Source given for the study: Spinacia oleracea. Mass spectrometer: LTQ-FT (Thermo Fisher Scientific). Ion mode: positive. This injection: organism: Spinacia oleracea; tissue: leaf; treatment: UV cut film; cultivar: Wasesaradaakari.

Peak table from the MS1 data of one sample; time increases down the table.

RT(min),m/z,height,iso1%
22.76,1382.106,1.3e4,-
22.76,1017.232,1.0e4,-
22.76,368.579,9.6e3,-
22.80,236.184,2.6e4,-
22.80,691.072,2.5e4,-
22.80,425.281,1.5e4,-
22.83,249.206,8.1e3,-
22.87,520.276,2.6e4,-
22.87,932.321,1.1e4,67
22.90,451.164,1.7e4,-
22.90,551.353,1.1e4,-
22.90,921.405,1.0e4,-
22.93,541.282,1.4e4,-
22.93,460.729,1.3e4,-
22.97,614.298,2.5e4,-
22.97,552.870,2.1e4,-
22.97,921.431,1.4e4,-
22.97,425.286,1.4e4,-
22.97,429.176,1.4e4,-
22.97,394.910,1.4e4,-
22.97,812.417,1.1e4,-
22.97,266.233,9.3e3,-
23.00,789.824,9.3e3,-
23.00,935.247,8.9e3,-
23.00,626.246,8.6e3,-
23.03,691.081,2.8e4,-
23.03,522.249,2.5e4,-
23.03,615.216,2.2e4,-
23.03,789.807,2.1e4,-
23.03,502.612,1.6e4,-
23.03,308.001,1.4e4,-
23.03,1105.708,1.4e4,-
23.03,473.202,1.3e4,-
23.03,368.583,1.1e4,-
23.03,1081.479,9.1e3,-
23.06,709.273,1.4e4,-
23.06,1047.519,1.2e4,-
23.06,381.036,1.2e4,-
23.06,1140.659,9.8e3,53
23.13,349.186,1.6e4,-
23.13,610.213,9.7e3,-
23.13,368.574,9.6e3,-
23.16,309.998,1.1e4,-
23.16,502.587,9.6e3,-
23.19,381.036,1.1e4,-
23.22,691.038,2.3e4,-
23.22,614.273,2.0e4,-
23.22,614.262,2.0e4,-
23.22,552.835,1.8e4,-
23.22,1039.333,1.6e4,-
23.22,277.743,1.3e4,-
23.22,277.745,1.3e4,-
23.22,416.615,8.9e3,-
23.22,619.203,8.2e3,-
23.26,1091.495,2.8e4,73
23.26,394.898,1.5e4,-
23.26,425.274,1.4e4,-
23.26,614.246,9.1e3,-
23.26,666.262,8.0e3,-
23.29,691.064,2.3e4,-
23.29,614.282,2.1e4,-
23.29,552.854,2.0e4,-
23.29,502.595,1.4e4,-
23.29,1105.680,1.3e4,-
23.32,473.202,1.8e4,21
23.32,519.208,1.7e4,-
23.32,855.332,1.0e4,-
23.35,789.788,1.8e4,-
23.35,520.233,1.6e4,-
23.35,541.281,1.4e4,-
23.35,970.393,1.3e4,-
23.35,808.997,1.1e4,-
23.35,709.272,8.9e3,-
23.38,614.298,2.3e4,-
23.38,691.074,2.2e4,-
23.38,1139.657,1.6e4,-
23.38,970.594,1.4e4,-
23.38,921.436,1.4e4,-
23.38,1105.704,1.3e4,-
23.38,1069.342,1.2e4,-
23.38,460.725,1.2e4,-
23.38,425.285,1.2e4,-
23.38,551.855,1.1e4,-
23.42,552.846,1.7e4,-
23.42,394.892,1.5e4,-
23.42,1119.525,1.4e4,50
23.42,425.268,1.3e4,-
23.42,882.451,1.3e4,-
23.42,502.585,1.2e4,-
23.42,378.030,9.6e3,-
23.45,1298.605,2.5e4,42
23.45,695.365,2.2e4,-
23.45,579.208,2.1e4,-
23.45,827.408,2.0e4,-
23.45,519.333,1.2e4,-
23.45,882.724,1.0e4,-
23.45,841.423,8.2e3,-
23.48,1149.536,2.5e4,57
23.48,559.181,1.1e4,-
23.52,309.998,1.5e4,-
23.52,769.402,1.4e4,-
23.52,614.308,1.3e4,-
23.52,949.263,1.2e4,-
23.55,1075.433,1.6e4,49
23.58,484.186,1.8e4,-
23.58,1043.494,1.3e4,89
23.65,626.245,2.5e4,-
23.65,1123.682,2.4e4,-
23.65,614.290,2.0e4,-
23.65,459.311,1.5e4,-
23.65,639.240,1.0e4,31
23.68,839.372,2.1e4,47
23.68,1105.668,1.2e4,-
23.71,1177.493,2.3e4,-
23.71,1384.614,1.1e4,-
23.74,691.060,2.1e4,-
23.74,810.387,1.4e4,-
23.74,308.001,1.1e4,-
23.74,249.206,1.0e4,-
23.74,551.854,9.8e3,-
23.77,789.779,1.8e4,-
23.77,1382.076,1.2e4,-
23.80,509.130,1.6e4,-
23.80,921.414,1.3e4,-
23.80,368.575,8.8e3,-
23.80,965.258,8.5e3,-
23.83,350.117,2.7e4,-
23.83,592.204,2.7e4,-
23.87,269.139,2.5e4,-
23.87,1039.468,1.7e4,80
23.87,1026.010,1.1e4,-
23.90,614.303,2.3e4,-
23.90,552.875,2.0e4,-
23.90,469.354,1.8e4,-
23.90,394.911,1.6e4,-
23.90,460.731,1.5e4,-
23.90,425.287,1.4e4,-
23.90,368.586,1.1e4,-
23.90,345.551,8.2e3,-
23.93,827.407,2.9e4,42
23.93,691.089,2.1e4,-
23.93,1268.594,2.0e4,-
23.93,519.332,1.8e4,25
23.93,1382.135,1.4e4,-
23.93,394.916,1.2e4,-
23.93,308.001,1.1e4,-
23.93,839.337,1.0e4,48
23.96,236.184,2.8e4,-
23.96,695.365,2.7e4,33
23.96,394.925,1.3e4,-
23.96,921.468,1.3e4,-
23.96,455.192,1.3e4,-
23.96,973.467,1.1e4,71
23.96,855.332,8.5e3,-
23.96,841.423,8.0e3,-
24.00,1177.493,2.6e4,72
24.00,614.317,2.4e4,-
24.00,691.105,2.2e4,-
24.00,291.098,1.8e4,-
24.00,552.886,1.7e4,-
24.00,789.831,1.7e4,-
24.00,502.626,1.3e4,-
24.00,425.299,9.5e3,-
24.00,552.896,8.4e3,-
24.03,425.293,1.2e4,-
24.03,368.590,8.6e3,-
24.06,350.117,2.7e4,21
24.06,950.445,1.0e4,70
24.06,394.920,9.3e3,-
24.06,857.344,8.6e3,-
24.09,308.001,1.4e4,-
24.09,460.736,1.0e4,-
24.09,249.206,8.7e3,-
24.12,611.289,2.3e4,18
24.12,1124.685,1.7e4,45
24.15,855.403,1.6e4,40
24.15,460.721,1.1e4,-
24.15,266.233,1.1e4,-
24.15,188.019,8.1e3,-
24.19,789.809,1.9e4,-
24.19,921.436,1.3e4,-
24.19,502.608,1.3e4,-
24.22,873.413,2.8e4,45
24.25,691.075,2.1e4,-
24.25,423.623,1.7e4,-
24.25,789.796,1.6e4,-
24.25,874.241,1.6e4,42
24.25,541.282,1.5e4,57
24.25,282.415,1.4e4,-
24.25,610.213,1.2e4,29
24.25,394.901,1.2e4,-
24.25,425.275,1.0e4,-
24.25,1455.511,9.9e3,-
24.25,368.575,8.6e3,-
24.28,915.461,2.4e4,-
24.28,691.053,1.7e4,-
24.28,614.276,1.4e4,-
24.28,626.246,1.2e4,-
24.28,847.171,9.5e3,-
24.28,394.895,8.8e3,-
24.32,509.129,1.3e4,-
24.32,552.849,1.3e4,-
24.35,495.332,2.6e4,-
24.35,477.322,1.3e4,-
24.35,425.282,1.2e4,-
24.35,812.421,1.0e4,-
24.35,459.311,9.8e3,-
24.35,502.590,8.1e3,-
24.38,789.781,1.6e4,-
24.38,552.858,1.6e4,-
24.38,921.416,1.2e4,-
24.38,502.600,1.2e4,-
24.38,1105.681,1.1e4,-
24.38,460.713,8.2e3,-
24.42,236.184,2.2e4,-
24.42,1263.497,9.0e3,-
24.45,788.278,2.1e4,-
24.45,541.282,1.0e4,-
24.45,677.283,9.1e3,-
24.51,980.451,2.1e4,-
24.51,980.954,9.1e3,-
24.51,382.030,7.9e3,-
24.54,653.636,1.5e4,-
24.54,766.323,1.1e4,-
24.54,614.265,1.0e4,-
24.54,249.206,9.4e3,-
24.54,425.269,8.5e3,-
24.58,1103.705,2.0e4,-
24.58,366.176,2.0e4,-
24.58,704.241,1.4e4,-
24.58,394.894,8.1e3,-
24.58,475.044,8.0e3,-
24.61,614.292,1.9e4,-
24.61,381.036,1.3e4,-
24.61,309.998,1.1e4,-
24.61,1317.515,9.5e3,-
24.61,1149.984,8.8e3,-
24.65,339.072,2.2e4,-
24.68,1285.412,1.6e4,74
24.68,731.055,1.2e4,-
24.68,1407.186,8.3e3,-
24.72,655.152,2.6e4,-
24.72,1161.237,2.1e4,68
24.72,631.146,9.9e3,-
24.72,1069.119,9.8e3,44
24.72,719.105,9.1e3,-
24.75,688.182,1.9e4,46
24.75,715.093,1.2e4,-
24.75,309.998,1.2e4,-
24.75,1318.016,1.0e4,80
24.75,356.098,9.8e3,-
24.75,699.118,8.5e3,-
24.75,1053.155,8.2e3,53
24.78,691.080,2.2e4,-
24.78,614.296,2.1e4,-
24.78,552.868,1.8e4,-
24.78,1148.482,1.7e4,113
24.78,502.608,1.4e4,-
24.78,460.725,1.2e4,-
24.78,368.581,1.0e4,-
24.82,1339.528,2.8e4,-
24.82,653.301,2.0e4,-
24.82,425.286,1.2e4,-
24.82,653.970,8.9e3,-
24.82,378.030,8.1e3,-
24.85,607.204,1.7e4,-
24.92,236.184,2.2e4,-
24.92,1123.682,2.2e4,63
24.92,249.206,8.5e3,-
24.95,350.117,2.5e4,23
24.95,381.036,1.2e4,-
24.95,812.421,1.1e4,-
24.95,610.212,1.0e4,-
24.95,359.736,8.8e3,-
24.98,1120.734,1.0e4,-
25.01,541.281,1.4e4,-
25.01,1139.657,1.1e4,69
25.01,469.354,1.0e4,-
25.04,394.903,1.8e4,-
25.04,425.280,1.7e4,-
25.04,502.601,1.6e4,-
25.04,368.576,1.1e4,-
25.04,825.393,1.1e4,-
25.09,523.080,2.6e4,40
25.09,345.536,1.1e4,-
25.09,539.601,9.2e3,-
25.12,1105.679,2.9e4,-
25.12,394.898,2.9e4,-
25.12,921.407,2.7e4,-
25.12,1062.240,2.5e4,38
25.12,368.572,1.8e4,-
25.12,1045.116,1.3e4,56
25.12,325.210,1.1e4,-
25.12,266.233,9.4e3,-
25.12,345.543,9.1e3,-
25.12,359.751,8.1e3,-
25.15,262.056,2.8e4,-
25.15,460.714,2.7e4,-
25.15,347.077,2.5e4,-
25.15,348.415,2.2e4,-
25.15,174.371,2.1e4,-
25.15,1071.468,2.1e4,92
25.15,261.560,1.8e4,-
25.15,327.692,1.4e4,-
25.15,309.998,1.3e4,-
25.15,522.619,1.3e4,-
25.15,614.261,1.0e4,-
25.15,691.044,9.2e3,-
25.15,249.207,8.3e3,-
25.17,552.882,1.8e4,-
25.17,614.312,1.6e4,-
25.17,460.719,1.5e4,-
25.17,691.104,1.3e4,-
25.17,130.779,1.0e4,-
25.17,539.611,9.6e3,-
25.17,789.831,8.8e3,-
25.17,215.336,8.3e3,-
25.20,614.300,2.9e4,-
25.20,236.184,2.6e4,-
25.20,552.871,2.4e4,-
25.20,921.434,2.0e4,-
25.20,1105.720,1.5e4,-
25.23,588.260,2.4e4,-
25.23,1071.967,1.7e4,-
25.23,381.036,9.9e3,-
25.26,679.299,1.7e4,-
25.26,994.455,8.7e3,125
25.28,614.272,2.5e4,-
25.31,541.281,1.5e4,-
25.31,1081.886,8.1e3,-
25.34,350.117,2.6e4,17
25.34,810.855,1.6e4,-
25.34,309.998,1.3e4,-
25.37,394.915,1.1e4,-
25.39,552.840,1.9e4,-
25.39,425.265,1.4e4,-
25.39,502.584,1.4e4,-
25.39,460.702,1.3e4,-
25.42,502.618,1.2e4,-
25.42,425.296,1.0e4,-
25.51,1382.131,1.2e4,-
25.51,378.030,8.3e3,-
25.54,541.282,1.7e4,-
25.54,460.727,1.0e4,-
25.54,304.640,8.2e3,-
25.54,266.233,8.0e3,-
25.57,451.164,2.0e4,-
25.57,614.279,1.9e4,-
25.57,552.847,1.4e4,-
25.57,460.707,1.1e4,-
25.60,695.293,1.5e4,-
25.63,350.117,2.8e4,23
25.63,469.354,1.7e4,34
25.63,1088.679,8.2e3,-
25.66,1105.698,1.3e4,-
25.72,308.001,1.5e4,-
25.72,502.599,1.2e4,-
25.72,359.734,8.3e3,-
25.75,691.073,2.3e4,-
25.75,614.294,2.0e4,-
25.78,614.288,2.2e4,-
25.78,789.796,1.9e4,-
25.78,552.865,1.8e4,-
25.78,502.604,1.5e4,-
25.78,1382.106,1.4e4,-
25.78,394.907,1.3e4,-
25.78,425.282,1.3e4,-
25.78,921.424,1.3e4,-
25.78,460.723,1.3e4,-
25.78,679.370,9.1e3,-
25.78,368.580,9.1e3,-
25.81,691.081,2.2e4,-
25.83,1013.223,2.1e4,-
25.83,614.302,1.7e4,-
25.83,789.810,1.6e4,-
25.83,502.615,1.1e4,-
25.83,460.732,1.1e4,-
25.83,308.001,1.1e4,-
25.83,425.290,1.0e4,-
25.89,268.561,1.6e4,-
25.89,1043.233,1.3e4,68
25.89,572.264,9.9e3,-
25.89,551.854,9.5e3,-
25.94,691.063,2.4e4,-
25.94,614.279,2.1e4,-
25.94,502.593,1.7e4,-
25.94,394.896,1.6e4,-
25.94,460.711,1.5e4,-
25.97,269.063,2.5e4,-
25.97,361.092,2.4e4,-
25.97,1090.272,2.1e4,48
25.97,425.266,2.1e4,-
25.97,614.245,1.5e4,-
25.97,614.254,1.3e4,-
25.97,368.570,1.1e4,-
25.97,269.792,9.6e3,-
25.97,269.800,9.1e3,-
25.97,269.805,8.7e3,-
25.97,539.612,8.1e3,-
25.97,460.689,7.9e3,-
